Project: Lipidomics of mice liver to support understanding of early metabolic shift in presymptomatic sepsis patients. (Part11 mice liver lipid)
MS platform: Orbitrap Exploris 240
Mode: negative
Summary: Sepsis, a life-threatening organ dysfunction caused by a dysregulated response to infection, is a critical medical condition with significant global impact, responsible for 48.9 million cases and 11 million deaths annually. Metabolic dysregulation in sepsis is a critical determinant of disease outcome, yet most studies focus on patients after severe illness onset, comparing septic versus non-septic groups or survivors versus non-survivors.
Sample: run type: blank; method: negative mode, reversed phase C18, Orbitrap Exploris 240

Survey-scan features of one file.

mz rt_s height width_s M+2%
392.856 864 3.1e4 19 -
546.843 864 2.7e4 15 -
786.775 865 3.3e4 62 -
782.762 865 2.8e4 5 -
460.104 865 2.7e4 7 -
292.870 865 2.6e4 25 -
838.784 866 3.5e4 11 -
230.843 866 2.5e4 30 -
622.535 867 4.3e4 10 -
512.167 867 3.1e4 6 -
760.768 867 2.9e4 6 -
507.875 867 2.8e4 5 -
313.880 867 2.6e4 10 -
527.871 868 3.0e4 40 -
763.577 868 3.0e4 3 -
221.889 868 2.6e4 18 -
407.187 868 2.5e4 48 -
218.844 869 3.1e4 9 -
365.140 869 2.7e4 31 -
300.004 870 2.5e4 5 -
792.859 870 2.4e4 5 -
512.879 870 2.6e4 10 -
380.863 870 2.5e4 9 -
770.797 871 4.5e4 23 -
860.777 871 2.6e4 10 -
631.820 872 3.1e4 5 -
297.869 873 2.6e4 18 -
585.828 873 2.6e4 13 -
728.812 873 4.6e4 10 -
660.825 873 4.4e4 17 -
854.830 873 3.2e4 28 -
661.841 873 3.2e4 13 -
404.882 873 3.0e4 18 -
379.932 873 3.0e4 17 -
714.774 873 2.5e4 10 -
299.866 874 2.9e4 9 -
229.921 875 4.3e4 15 -
520.838 875 3.5e4 18 -
493.853 875 2.5e4 5 -
748.401 876 5.0e4 3 -
